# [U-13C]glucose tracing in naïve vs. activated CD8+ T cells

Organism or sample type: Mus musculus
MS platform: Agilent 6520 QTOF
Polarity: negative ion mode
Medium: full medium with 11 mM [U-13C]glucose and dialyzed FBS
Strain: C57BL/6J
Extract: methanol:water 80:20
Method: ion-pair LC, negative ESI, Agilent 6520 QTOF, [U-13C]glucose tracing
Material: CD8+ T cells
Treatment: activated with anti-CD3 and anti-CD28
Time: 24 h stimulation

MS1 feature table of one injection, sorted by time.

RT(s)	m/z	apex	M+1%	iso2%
425	500.172	2.0e3	-	-
425	250.062	2.3e3	-	-
426	573.228	1.3e3	-	-
426	249.062	2.3e3	-	-
427	877.205	1.6e3	-	-
427	619.127	1.2e3	-	-
427	271.983	1.2e3	-	-
427	216.913	2.9e3	-	-
427	98.958	2.7e3	-	-
427	168.042	2.4e3	-	-
427	737.074	1.5e3	-	-
427	476.995	2.4e3	-	-
427	226.981	1.6e3	-	-
428	634.282	1.6e3	-	-
428	618.131	1.2e3	-	-
428	181.028	1.9e3	-	-
428	1034.992	3.3e3	-	-
428	545.170	1.9e3	-	-
428	511.084	1.5e3	-	-
428	300.097	1.2e3	-	-
428	579.207	4.1e3	27	-
428	133.044	2.1e3	-	-
428	614.149	1.6e3	-	-
428	95.025	1.3e3	-	-
428	247.056	3.6e3	-	-
428	405.038	1.2e3	40	-
429	189.004	1.7e3	-	-
429	473.162	1.2e3	43	-
429	199.033	3.2e3	10	-
430	356.071	2.5e3	-	-
430	905.360	2.0e3	31	-
430	902.354	1.2e3	-	-
430	812.293	1.4e3	37	-
430	871.283	4.6e3	28	15
430	874.291	2.5e3	23	-
430	806.274	1.8e3	48	44
430	431.119	1.5e3	-	-
431	559.202	3.8e3	26	10
431	562.212	3.2e3	22	-
431	809.286	2.9e3	27	38
431	868.276	2.8e3	37	24
431	402.164	2.0e3	-	-
431	806.280	1.5e3	56	52
431	373.097	4.8e3	10	-
431	602.182	3.8e3	26	17
431	605.192	2.2e3	23	16
431	405.173	1.3e3	-	-
431	611.174	1.2e3	-	-
432	422.058	1.9e3	-	-
433	251.002	1.4e3	-	-
433	474.029	1.4e3	-	-
433	114.991	1.3e3	-	-
433	146.049	1.3e3	-	-
434	411.128	1.6e3	-	-
434	124.007	1.2e3	-	-
434	234.028	3.6e3	-	-
434	323.033	2.3e3	-	-
434	229.037	1.2e3	-	-
434	247.056	1.9e3	-	-
435	252.002	2.9e3	-	-
435	323.036	2.1e3	-	-
435	252.062	1.8e3	-	-
435	273.983	1.6e3	-	-
435	226.980	1.5e3	-	-
435	116.928	1.4e3	-	-
435	164.954	4.0e3	-	-
435	222.014	1.2e3	-	-
436	194.945	3.0e3	-	-
436	210.963	1.3e3	-	-
436	341.109	1.2e3	-	-
436	216.922	3.0e3	-	-
436	176.935	1.8e3	-	-
436	328.045	4.4e3	29	-
437	330.053	1.8e3	-	-
437	451.122	1.5e3	-	-
437	329.045	1.6e3	-	-
437	372.076	2.1e3	-	-
437	334.003	2.4e3	-	-
437	337.013	1.3e3	-	-
438	315.035	2.1e3	-	-
438	285.045	1.2e3	-	-
438	378.006	1.2e3	-	-
438	294.076	1.4e3	-	-
438	312.024	4.3e3	-	-
438	282.034	3.2e3	-	-
438	420.157	2.0e3	-	-
438	337.092	1.4e3	-	-
438	498.095	1.8e3	-	-
438	495.085	3.1e3	-	-
438	281.034	2.3e3	-	-
439	429.103	2.4e3	-	-
439	861.219	2.3e3	35	17
439	763.245	4.4e3	28	-
439	219.061	2.8e3	-	-
439	432.114	2.1e3	-	-
439	1044.282	1.6e3	-	-
439	981.312	1.4e3	-	-
439	615.179	2.5e3	-	-
439	612.169	2.4e3	22	-
439	841.277	1.4e3	-	-
439	596.202	1.3e3	-	-
440	946.310	4.5e3	37	15
440	475.145	2.6e3	17	-
440	949.323	2.4e3	-	-
440	766.255	2.2e3	-	-
440	1097.388	2.0e3	-	-
440	978.301	1.6e3	34	-
440	864.230	1.3e3	-	-
440	914.322	2.7e3	-	-
440	1129.378	1.9e3	44	-
440	122.985	1.8e3	-	-
440	411.129	1.6e3	-	-
441	313.134	2.7e3	-	-
441	584.166	3.5e3	-	-
441	950.303	2.0e3	-	-
441	169.046	4.7e3	-	-
441	799.244	2.8e3	26	-
441	769.232	1.4e3	-	-
441	1012.296	3.6e3	33	16
441	767.235	3.3e3	-	-
441	1195.362	1.6e3	51	-
441	586.164	1.6e3	-	-
441	982.311	1.3e3	-	-
442	133.030	1.4e3	-	-
442	927.204	1.4e3	-	-
442	851.210	1.4e3	39	-
442	616.178	2.9e3	-	-
442	957.970	2.4e3	24	-
442	668.142	1.6e3	26	-
443	744.139	1.7e3	-	-
443	956.976	1.6e3	-	-
444	260.088	1.9e3	-	-
444	485.075	1.7e3	-	-
444	531.089	1.2e3	-	-
444	583.054	1.3e3	-	-
445	378.005	1.5e3	-	-
446	164.954	3.3e3	-	-
446	535.122	2.8e3	53	37
447	194.945	1.7e3	-	-
447	353.060	4.8e3	-	-
448	347.040	1.8e3	37	-
448	355.064	1.7e3	-	-
448	482.071	1.4e3	-	-
448	216.922	1.3e3	-	-
448	482.076	1.6e3	-	-
448	276.083	3.9e3	-	-
448	276.085	4.9e3	-	-
448	354.063	3.5e3	-	-
448	134.865	1.5e3	-	-
448	230.074	1.7e3	-	-
448	421.054	1.6e3	-	-
448	341.107	1.6e3	-	-
448	192.023	1.4e3	-	-
448	132.867	1.4e3	-	-
448	148.053	1.4e3	-	-
449	98.958	1.9e3	-	-
449	310.089	1.4e3	-	-
449	318.061	3.8e3	-	-
449	319.063	2.6e3	-	-
449	278.041	2.2e3	-	-
449	279.056	1.8e3	-	-
449	333.123	1.8e3	-	-
449	196.036	4.6e3	-	-
449	335.130	4.1e3	-	-
449	221.052	3.8e3	-	-
449	239.083	2.9e3	-	-
449	136.043	2.5e3	-	-
449	219.977	1.9e3	-	-
449	342.060	1.5e3	-	-
449	326.096	1.4e3	-	-
449	299.010	1.4e3	-	-
449	309.086	1.3e3	-	-
449	133.032	3.4e3	-	-
449	146.046	3.3e3	-	-
449	324.085	2.4e3	-	-
449	400.991	2.2e3	-	-
449	223.049	1.6e3	-	-
449	283.045	1.5e3	-	-
449	295.050	1.4e3	-	-
450	288.085	3.5e3	-	-
450	444.033	2.2e3	-	-
450	399.155	2.0e3	-	-
450	366.108	1.9e3	-	-
450	584.052	1.5e3	-	-
450	591.248	1.7e3	-	-
450	464.097	1.2e3	-	-
450	197.039	2.2e3	-	-
450	486.077	1.4e3	-	-
450	314.118	1.4e3	-	-
450	300.072	1.3e3	-	-
450	176.935	1.7e3	-	-
451	299.066	1.8e3	-	-
451	443.045	1.6e3	-	-
451	421.051	1.6e3	-	-
451	450.170	1.2e3	-	-
451	982.991	1.4e3	-	-
451	275.041	1.2e3	-	-
452	197.969	1.4e3	-	-
453	386.059	1.3e3	-	-
454	356.068	1.2e3	-	-
455	216.919	1.9e3	-	-
455	114.991	1.3e3	-	-
455	315.141	1.2e3	-	-
457	321.130	1.4e3	-	-
457	329.156	1.4e3	-	-
457	236.044	1.3e3	-	-
457	194.943	1.6e3	-	-
457	467.141	1.3e3	-	-
458	300.051	1.6e3	-	-
458	450.115	1.2e3	-	-
459	391.123	2.5e3	-	-
459	353.148	2.5e3	-	-
459	591.246	1.6e3	-	-
459	399.154	3.7e3	-	-
459	229.087	1.9e3	-	-
459	114.992	1.4e3	-	-
460	335.131	1.7e3	-	-
462	307.112	3.4e3	-	-
462	315.141	2.1e3	23	-
462	405.082	1.2e3	-	-
462	194.941	1.5e3	-	-
462	313.134	1.4e3	34	-
462	471.025	2.4e3	-	-
462	450.048	2.5e3	-	-
462	350.069	2.2e3	-	-
462	451.044	1.7e3	-	-
463	449.044	4.5e3	-	-
463	419.059	2.5e3	-	-
463	472.032	1.2e3	-	-
463	346.055	4.9e3	20	19
463	354.081	4.2e3	25	-
463	420.065	1.3e3	-	-
464	234.029	1.3e3	-	-
464	280.039	2.4e3	-	-
465	280.035	2.5e3	-	-
465	306.075	1.6e3	-	-
465	264.041	1.4e3	-	-
466	164.953	3.3e3	-	-
466	226.980	1.7e3	-	-
466	194.944	1.5e3	-	-
466	333.029	1.4e3	-	-
467	261.048	2.4e3	-	-
467	294.954	1.9e3	-	-
467	338.065	1.2e3	-	-
467	258.038	3.1e3	-	-
467	343.091	2.8e3	-	-
467	187.995	2.0e3	-	-
467	384.997	1.5e3	-	-
468	363.017	2.0e3	-	-
468	264.043	1.8e3	-	-
468	322.044	1.4e3	-	-
469	363.024	1.4e3	-	-
469	367.066	3.0e3	-	-
470	370.061	1.4e3	-	-
470	368.057	4.6e3	-	-
470	369.055	3.0e3	-	-
470	557.304	4.5e3	28	43
470	445.191	4.4e3	-	-
470	370.200	2.6e3	21	-
470	641.276	2.1e3	43	14
470	437.185	1.3e3	-	-
471	356.170	1.6e3	-	-
471	565.290	1.6e3	-	-
471	233.058	1.6e3	-	-
471	489.153	1.4e3	-	-
471	461.137	1.2e3	-	-
471	231.063	3.8e3	-	-
471	314.122	1.9e3	-	-
471	967.004	1.7e3	-	-
472	211.078	2.4e3	-	-
472	154.973	1.4e3	-	-
472	382.122	1.6e3	-	-
472	309.077	1.7e3	-	-
473	204.970	1.6e3	-	-
474	340.144	1.8e3	-	-
474	334.125	3.8e3	-	-
474	342.152	3.2e3	-	-
474	241.011	2.7e3	-	-
475	267.055	1.8e3	-	-
475	98.958	1.4e3	-	-
475	350.156	1.4e3	36	-
476	331.113	2.5e3	-	-
476	216.919	1.9e3	-	-
476	274.016	3.8e3	-	-
476	222.049	3.1e3	-	-
476	252.038	2.6e3	-	-
476	443.090	1.3e3	-	-
476	212.021	1.6e3	-	-
477	322.044	1.5e3	-	-
477	329.066	1.5e3	-	-
477	328.063	1.4e3	-	-
478	213.085	2.9e3	-	-
480	333.033	1.4e3	-	-
481	184.001	3.6e3	-	-
481	335.129	1.3e3	-	-
481	289.115	4.1e3	28	-
481	291.122	2.4e3	-	-
481	292.126	1.6e3	-	-
481	187.011	3.1e3	-	-
482	131.082	2.4e3	-	-
482	226.981	1.3e3	-	-
482	384.998	1.3e3	-	-
484	154.927	1.4e3	-	-
484	168.835	2.3e3	-	-
484	363.015	1.4e3	-	-
484	174.827	1.5e3	-	-
485	172.830	3.0e3	-	-
486	170.833	3.6e3	-	-
486	116.928	2.1e3	-	-
486	281.037	1.4e3	-	-
486	480.183	1.4e3	33	-
486	187.995	2.3e3	-	-
487	226.979	1.6e3	-	-
488	164.953	2.6e3	-	-
490	195.032	3.3e3	-	-
490	715.127	2.3e3	-	-
491	709.111	3.6e3	46	-
492	716.130	1.4e3	-	-
492	639.146	3.5e3	-	-
492	194.029	1.7e3	-	-
492	640.159	4.0e3	36	-
492	191.019	2.6e3	-	-
492	196.035	2.1e3	-	-
492	484.108	1.2e3	35	44
493	636.137	4.7e3	-	-
493	638.146	4.3e3	-	-
493	634.134	3.0e3	-	-
493	643.179	3.1e3	-	-
493	647.195	2.8e3	47	11
493	644.185	2.6e3	-	-
494	427.085	4.9e3	41	-
494	429.090	2.6e3	-	-
494	187.011	1.2e3	-	-
494	404.057	3.0e3	-	-
495	342.089	2.4e3	-	-
495	456.024	1.5e3	-	-
495	78.959	2.2e3	-	-
497	348.107	3.4e3	-	-
497	339.075	1.6e3	-	-
497	349.109	2.0e3	-	-
497	306.074	1.2e3	-	-
497	248.962	2.0e3	-	-
498	164.953	2.4e3	-	-
498	216.919	1.4e3	-	-
500	226.979	1.6e3	-	-
501	533.105	1.9e3	23	-
501	538.123	2.4e3	46	-
502	453.079	4.5e3	-	-
502	472.052	1.6e3	45	-
502	196.036	1.4e3	-	-
502	449.065	1.5e3	-	-
502	467.034	1.3e3	-	-
503	454.082	1.4e3	-	-
503	358.084	2.3e3	-	-
504	572.068	2.3e3	54	-
504	648.057	1.4e3	-	-
504	547.076	3.3e3	-	-
504	1368.264	1.2e3	-	-
504	771.110	3.5e3	52	29
504	548.079	2.5e3	-	-
504	792.089	2.0e3	63	-
504	730.092	1.3e3	-	-
505	740.121	1.5e3	71	-
505	573.075	1.6e3	-	-
506	248.961	3.1e3	-	-
506	194.924	2.1e3	-	-
506	728.057	1.7e3	72	-
506	198.892	1.6e3	-	-
506	606.006	2.1e3	55	63
506	342.853	2.9e3	-	-
506	104.930	2.2e3	-	-
507	340.858	4.8e3	-	-
507	344.851	1.6e3	-	-
507	338.859	2.8e3	-	-
507	260.913	1.2e3	-	-
507	308.905	4.3e3	17	-
507	454.838	2.0e3	-	-
507	452.838	1.7e3	40	-
507	726.055	1.4e3	71	-
507	248.887	1.6e3	-	-
507	336.860	1.5e3	-	-
507	310.891	1.4e3	-	-
507	456.837	1.3e3	-	-
508	180.899	2.7e3	-	-
508	296.878	2.4e3	26	-
508	450.837	1.3e3	-	-
508	260.917	1.2e3	-	-
508	305.910	2.2e3	-	-
508	419.891	1.6e3	-	-
508	372.897	1.3e3	-	-
508	420.889	4.5e3	38	59
508	294.879	3.0e3	22	-
508	172.867	1.5e3	-	-
508	536.868	1.2e3	-	-
509	418.889	3.5e3	-	-
509	534.870	2.0e3	-	-
509	532.871	1.6e3	-	-
509	618.065	1.6e3	-	-
509	695.106	1.2e3	-	-
510	408.931	1.6e3	-	-
